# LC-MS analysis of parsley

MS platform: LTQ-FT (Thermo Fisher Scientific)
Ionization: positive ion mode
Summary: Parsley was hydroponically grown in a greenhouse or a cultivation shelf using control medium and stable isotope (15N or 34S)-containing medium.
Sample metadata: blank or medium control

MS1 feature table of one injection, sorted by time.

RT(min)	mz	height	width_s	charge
76.15	552.5146	1.6e3	25	-
76.20	581.5920	1.7e3	21	-
76.20	561.5104	1.5e3	350	-
76.20	526.2009	1.5e3	18	-
76.20	1104.9796	1.0e3	59	-
76.25	613.9010	1.9e3	21	-
76.25	690.6341	1.7e3	15	-
76.25	417.3584	1.3e3	287	-
76.25	409.2714	1.2e3	103	-
76.31	513.2780	1.4e3	84	-
76.36	613.8777	2.1e3	46	-
76.36	552.4921	2.0e3	43	-
76.36	690.6086	2.0e3	19	-
76.36	441.9984	1.1e3	43	-
76.36	409.2577	1.0e3	59	-
76.52	613.8886	2.0e3	19	-
76.52	690.6215	1.7e3	31	-
76.57	329.2876	2.5e3	218	-
76.62	649.9986	1.6e3	19	-
76.72	331.0030	1.1e3	37	-
76.77	552.4961	2.2e3	18	-
76.77	581.5712	2.2e3	43	-
76.77	690.6112	2.1e3	28	-
76.77	526.1856	2.0e3	43	-
76.77	480.4314	1.5e3	43	-
76.77	342.1919	1.2e3	25	-
76.77	381.0350	1.1e3	43	-
76.82	281.1753	2.9e3	22	-
76.82	613.8658	2.0e3	25	-
76.82	526.1760	1.6e3	37	-
76.82	502.2580	1.1e3	31	-
76.82	409.2513	1.0e3	34	-
76.88	593.4619	2.4e3	25	1
76.88	1381.1354	1.1e3	22	-
76.98	552.4579	1.4e3	13	-
76.98	526.1531	1.1e3	13	-
77.03	613.8446	1.9e3	22	-
77.03	788.4829	1.7e3	22	1
77.03	581.5383	1.6e3	22	-
77.03	736.6073	1.0e3	25	-
77.09	552.4729	1.8e3	19	-
77.09	502.2473	1.3e3	50	-
77.09	736.6232	1.1e3	16	-
77.14	613.8566	2.2e3	16	-
77.14	581.5497	1.9e3	19	-
77.14	690.5865	1.8e3	19	-
77.14	649.9648	1.7e3	22	-
77.14	526.1658	1.7e3	22	-
77.14	480.4126	1.4e3	41	-
77.14	441.9807	1.0e3	16	-
77.14	409.2422	1.0e3	38	-
77.19	360.2653	1.1e3	231	-
77.24	744.4566	2.0e3	22	1
77.24	690.5974	1.7e3	38	-
77.30	552.4843	1.6e3	25	-
77.35	480.4325	1.4e3	52	-
77.40	581.5697	2.1e3	44	-
77.45	700.4301	1.5e3	25	1
77.56	636.3613	1.1e3	22	-
77.56	552.5076	1.1e3	12	-
77.61	552.4907	1.8e3	49	-
77.61	409.2579	1.0e3	46	-
77.61	381.0333	1.0e3	28	-
77.61	441.9977	9.8e2	37	-
77.66	1104.9552	1.1e3	37	-
77.71	344.2704	3.0e3	127	-
77.71	581.5743	1.8e3	34	-
77.71	480.4372	1.2e3	31	-
77.71	369.2258	1.2e3	148	-
77.71	409.2622	1.0e3	40	-
77.76	613.8717	2.2e3	37	-
77.76	649.9850	1.8e3	43	-
77.76	736.6440	1.6e3	62	-
77.76	589.5061	1.3e3	425	-
77.76	656.4030	1.2e3	28	-
77.91	357.2465	2.6e3	779	-
77.91	346.2596	2.2e3	325	-
77.91	552.4973	2.0e3	46	-
77.91	285.2250	1.2e3	74	-
78.07	613.8646	2.5e3	34	-
78.07	552.4802	2.2e3	37	-
78.07	581.5560	2.2e3	34	-
78.07	690.5944	2.0e3	19	-
78.07	526.1716	1.9e3	74	-
78.07	649.9742	1.9e3	31	-
78.07	480.4180	1.4e3	25	-
78.07	502.2559	1.3e3	40	-
78.07	409.2491	1.2e3	43	-
78.07	789.2491	1.2e3	37	-
78.07	441.9867	1.1e3	68	-
78.12	381.0254	1.1e3	37	-
78.12	284.3319	1.0e3	19	-
78.12	593.5010	1.0e3	253	-
78.17	295.1911	1.6e3	28	-
78.33	513.2780	1.3e3	72	-
78.38	613.8528	2.1e3	37	-
78.38	581.5459	1.9e3	50	-
78.38	690.5839	1.8e3	37	-
78.38	552.4690	1.7e3	44	-
78.38	526.1621	1.5e3	34	-
78.38	480.4121	1.3e3	37	-
78.38	360.2655	1.2e3	127	-
78.38	382.2475	1.1e3	118	-
78.43	344.2704	2.9e3	40	-
78.43	1381.1087	1.1e3	37	-
78.43	392.3018	1.1e3	390	-
78.48	552.4880	1.5e3	12	-
78.48	649.9827	1.3e3	12	-
78.53	541.3967	9.8e2	154	-
78.64	472.2513	3.1e3	68	-
78.64	649.9603	1.5e3	41	-
78.64	502.2464	1.2e3	59	-
78.64	1104.9079	1.1e3	34	-
78.64	736.6192	1.1e3	53	-
78.64	789.2337	1.1e3	41	-
78.64	409.2397	1.0e3	65	-
78.69	886.5065	1.2e3	22	1
78.74	398.3641	1.2e3	22	-
78.74	382.2476	1.2e3	65	-
78.74	581.5283	1.1e3	16	-
78.80	452.2507	1.0e3	34	-
78.85	613.8590	1.9e3	16	-
78.85	581.5524	1.9e3	13	-
78.85	502.2511	1.1e3	16	-
78.85	409.2439	1.0e3	69	-
78.90	378.2861	1.6e3	177	-
78.95	783.5361	1.0e3	50	-
78.95	409.2334	1.0e3	34	-
79.06	344.2705	3.3e3	22	-
79.06	613.8394	2.5e3	19	-
79.06	373.2415	2.4e3	830	-
79.06	690.5700	1.8e3	41	-
79.06	502.2390	1.1e3	25	-
79.06	387.1814	1.0e3	40	-
79.06	391.3077	1.0e3	78	-
79.11	842.4788	2.1e3	22	1
79.11	552.4528	1.0e3	53	-
79.26	581.5636	1.7e3	40	-
79.26	447.4059	1.6e3	294	-
79.26	409.2519	9.9e2	25	-
79.31	1104.9374	9.8e2	34	-
79.52	736.6466	1.5e3	58	-
79.52	1381.1467	1.2e3	68	-
79.57	311.2225	2.3e3	845	-
79.57	649.9672	1.8e3	34	-
79.57	736.6293	1.2e3	49	-
79.62	287.0476	2.2e3	25	-
79.62	441.9948	1.0e3	34	-
79.67	690.6187	1.8e3	49	-
79.67	526.1918	1.6e3	21	-
79.67	313.2383	1.3e3	634	-
79.67	409.2610	1.1e3	46	-
79.73	383.2598	3.0e3	223	1
79.78	360.2654	1.2e3	27	-
79.78	789.2560	1.2e3	77	-
79.83	552.4872	2.3e3	52	-
79.83	613.8700	2.2e3	18	-
79.83	690.6017	2.2e3	39	-
79.83	581.5619	1.9e3	18	-
79.83	649.9805	1.7e3	65	-
79.83	480.4237	1.6e3	30	-
79.83	441.9908	1.2e3	58	-
79.88	355.3230	1.7e3	185	-
79.88	337.2358	1.4e3	58	-
79.98	440.4112	1.6e3	18	-
80.03	472.2512	2.4e3	36	-
80.03	392.2887	1.5e3	119	-
80.03	1381.1685	1.2e3	36	-
80.03	502.2692	1.2e3	40	-
80.08	754.4250	2.7e3	21	1
80.08	376.3067	1.7e3	55	-
80.08	502.2617	1.5e3	70	-
80.08	381.0278	1.2e3	86	-
80.13	613.8741	2.6e3	33	-
80.13	736.6420	1.5e3	49	-
80.23	378.2862	2.0e3	316	-
80.23	271.2094	1.3e3	323	-
80.23	409.2516	1.2e3	125	-
80.28	526.1721	1.4e3	27	-
80.28	679.5751	1.3e3	300	-
80.28	619.5168	1.0e3	350	-
80.33	1104.9532	1.0e3	36	-
80.38	581.5661	2.2e3	33	-
80.38	256.2277	1.7e3	30	-
80.38	526.1828	1.7e3	36	-
80.38	382.2475	1.5e3	55	-
80.38	360.2655	1.3e3	39	-
80.43	886.5048	1.3e3	21	1
80.59	552.5035	1.9e3	43	-
80.59	650.0011	1.8e3	55	-
80.59	526.1962	1.6e3	27	-
80.64	710.3987	2.3e3	24	1
80.64	326.3789	9.8e2	18	-
80.69	480.4414	1.3e3	27	-
80.69	736.6653	1.1e3	76	-
80.69	789.2820	1.0e3	27	-
80.74	391.3076	1.1e3	58	-
80.74	381.0261	9.7e2	30	-
80.79	613.8991	2.0e3	24	-
80.79	657.4815	1.0e3	150	-
80.84	649.9810	2.0e3	107	-
80.84	480.4267	1.6e3	113	-
80.84	502.2605	1.4e3	76	-
80.89	842.4790	2.1e3	21	1
80.89	346.2599	1.9e3	369	-
80.99	355.3229	1.8e3	25	-
81.04	526.1802	2.1e3	24	-
81.04	1381.1613	1.2e3	37	-
81.09	613.8771	2.3e3	37	-
81.09	552.4942	2.0e3	49	-
81.09	295.2275	1.9e3	271	-
81.09	360.2653	1.3e3	33	-
81.09	789.2618	1.3e3	137	-
81.09	502.2669	1.2e3	40	-
81.09	441.9966	1.1e3	116	-
81.14	382.2476	1.6e3	46	-
81.14	480.4312	1.4e3	37	-
81.14	360.2756	1.4e3	303	-
81.19	666.3727	1.8e3	22	1
81.19	409.2555	1.1e3	67	-
81.19	381.0335	1.0e3	40	-
81.30	372.3484	1.3e3	31	-
81.30	613.8619	1.3e3	9	-
81.45	798.4523	2.0e3	22	1
81.45	690.6266	1.3e3	18	-
81.45	360.2656	1.2e3	76	-
81.50	613.8876	2.3e3	18	-
81.50	285.2251	1.0e3	119	-
81.50	409.2614	9.8e2	46	-
81.55	552.4678	9.9e2	31	-
81.60	613.8534	2.5e3	12	-
81.60	649.9670	2.1e3	30	-
81.60	581.5521	2.1e3	37	-
81.60	502.2470	1.6e3	24	-
81.60	480.4118	1.5e3	18	-
81.60	409.2418	1.2e3	18	-
81.60	736.6257	1.1e3	24	-
81.60	441.9801	1.1e3	18	-
81.60	789.2408	1.1e3	34	-
81.60	381.0191	1.0e3	28	-
81.65	382.2476	1.4e3	27	-
81.71	505.4480	1.7e3	173	-
81.71	437.3753	1.5e3	27	-
81.76	613.8606	2.2e3	15	-
81.76	552.4754	2.1e3	37	-
81.76	622.3461	1.6e3	21	-
81.76	480.4174	1.4e3	40	-
81.76	502.2531	1.1e3	37	-
81.76	441.9868	1.1e3	24	-
81.76	381.0236	1.0e3	61	-
81.86	613.8789	2.4e3	24	-
81.86	581.5706	2.3e3	30	-
81.86	690.6108	2.0e3	24	-
81.86	355.3231	2.0e3	37	-
81.86	502.2675	1.6e3	24	-
81.91	552.5096	1.8e3	21	-
81.91	409.3440	1.1e3	24	-
81.96	754.4256	1.8e3	21	1
81.96	650.0029	1.5e3	21	-
81.96	526.1977	1.5e3	21	-
81.96	389.3638	1.2e3	255	-
82.01	526.1871	2.0e3	24	-
82.01	480.4330	1.6e3	24	-
82.01	581.5808	1.4e3	27	-
82.01	552.5023	1.4e3	27	-
82.06	552.4940	2.2e3	55	-
82.06	355.3229	2.0e3	30	-
82.06	1104.9488	1.1e3	42	-
82.06	343.2486	1.0e3	262	-
82.11	382.2476	1.3e3	27	-
82.11	662.4144	1.1e3	15	-
82.16	605.1448	2.5e3	21	-
82.27	649.9537	1.9e3	24	-
82.32	472.2514	1.9e3	40	-
82.32	578.3196	1.4e3	30	-
82.42	377.2922	1.6e3	118	-
82.62	293.2119	1.8e3	82	-
82.62	409.3439	1.0e3	25	-
82.68	552.4754	2.4e3	34	-
82.68	581.5498	2.3e3	34	-
82.68	526.1666	2.1e3	46	-
82.68	355.3229	1.9e3	19	-
82.68	480.4143	1.6e3	40	-
82.68	502.2482	1.5e3	46	-
82.68	736.6269	1.4e3	76	-
82.68	382.2476	1.4e3	34	-
82.68	783.5377	1.4e3	195	-
82.68	381.0191	1.3e3	43	-
82.68	441.9786	1.3e3	25	-
82.68	1104.9164	1.1e3	37	-
82.73	409.2438	1.4e3	82	-
82.78	344.2705	1.6e3	58	-
82.78	482.3707	1.1e3	49	-
82.78	763.6333	1.0e3	369	1
82.83	297.0832	1.7e3	31	-
82.83	223.0642	1.4e3	34	-
82.88	392.2888	1.6e3	140	-
82.93	475.4015	1.3e3	97	-
82.98	355.3229	2.5e3	33	-
82.98	534.2929	1.7e3	40	-
83.03	502.2408	1.5e3	15	-
83.03	409.2373	1.3e3	31	-
83.03	381.0138	1.0e3	18	-
83.13	360.2656	1.2e3	52	-
83.18	382.3174	1.5e3	39	-
83.18	756.5426	1.3e3	105	-
83.18	1263.7532	1.1e3	76	-
83.23	365.2908	2.8e3	30	-
83.23	613.8741	2.4e3	18	-
83.23	581.5676	2.0e3	9	-
83.23	649.9832	1.8e3	9	-
83.23	413.2182	1.4e3	18	-
83.23	502.2660	1.2e3	39	-
83.23	441.9874	1.2e3	45	-
83.23	381.0323	9.7e2	36	-
83.28	341.2457	1.4e3	566	-
83.28	1381.1198	1.4e3	64	-
83.28	381.0212	1.2e3	61	-
83.33	613.8797	2.3e3	15	-
83.33	690.6100	2.0e3	18	-
83.33	581.5710	2.0e3	30	-
83.33	526.1838	1.9e3	27	-
83.33	552.4933	1.8e3	33	-
83.33	472.2517	1.5e3	54	-
83.33	480.4301	1.5e3	27	-
83.33	397.2184	1.3e3	311	-
83.38	490.2666	2.0e3	33	1
83.43	789.2420	1.3e3	79	-
83.53	581.5801	1.2e3	36	-
83.58	404.3204	2.7e3	481	-
83.68	581.5587	2.3e3	54	-
83.68	552.4819	2.2e3	66	-
83.68	690.5979	2.1e3	24	-
83.68	526.1645	1.5e3	61	-
83.68	736.6335	1.4e3	85	-
83.68	392.2882	1.1e3	21	-
83.73	526.1766	1.8e3	51	-
83.73	863.5698	1.1e3	240	-
83.83	312.3635	1.1e3	15	-
83.88	1381.1068	1.3e3	15	-
83.93	613.8522	2.0e3	27	-
83.93	581.5453	2.0e3	21	-
83.93	690.5803	1.8e3	21	-
83.93	649.9596	1.7e3	21	-
83.93	620.2943	1.4e3	18	-
83.93	736.6170	1.1e3	21	-
83.93	789.2305	1.0e3	18	-
84.09	783.3279	1.2e3	24	1
84.14	581.5610	2.4e3	54	-
84.14	649.9698	1.7e3	18	-
84.14	480.4181	1.6e3	39	-
84.14	344.2706	1.5e3	48	-
84.14	502.2544	1.4e3	21	-
84.14	441.9901	1.3e3	39	-
84.14	823.3205	1.2e3	30	1
84.14	789.2419	1.1e3	30	-
84.14	381.0250	1.0e3	42	-
84.18	736.6432	1.5e3	57	-
84.18	502.2593	1.3e3	51	-
84.18	409.2494	1.2e3	39	-
84.18	401.2188	9.7e2	24	-
84.34	654.5783	1.4e3	133	-
84.49	526.1708	2.0e3	39	-
84.54	355.3231	2.9e3	94	-
84.54	480.4118	1.1e3	27	-
84.59	613.8603	2.2e3	36	-
84.59	581.5518	1.9e3	36	-
84.59	690.5892	1.9e3	36	-
84.64	613.8686	2.6e3	51	-
84.64	552.4847	2.4e3	36	-
84.64	690.5997	2.3e3	24	-
84.64	526.1778	2.2e3	18	-
84.64	649.9782	2.2e3	30	-
84.64	480.4245	1.8e3	12	-
84.64	409.2535	1.3e3	30	-
84.64	381.0297	1.2e3	30	-
84.64	789.2524	1.2e3	39	-
84.69	392.2890	1.3e3	232	-
84.74	581.5711	2.2e3	51	-
84.74	552.4933	2.1e3	42	-
84.74	502.2663	1.4e3	27	-
84.74	1104.9460	1.1e3	30	-
84.84	613.8893	2.3e3	15	-
84.84	505.4484	1.5e3	302	-
84.84	382.2477	1.3e3	78	-
84.89	428.3390	3.0e3	197	1
84.89	285.2252	1.4e3	212	-
84.89	472.2518	1.2e3	45	-
84.94	447.4063	1.2e3	228	-
85.14	355.3231	2.7e3	54	-
85.24	480.4383	1.2e3	27	-
85.24	736.6627	1.2e3	39	-
85.29	372.2758	2.7e3	42	-
85.29	613.8939	2.3e3	39	-
85.29	581.5886	2.1e3	27	-
85.29	552.5101	2.0e3	36	-
85.29	526.1987	1.9e3	39	-
85.29	650.0042	1.8e3	27	-
85.29	480.4449	1.5e3	27	-
85.29	736.6744	1.3e3	21	-
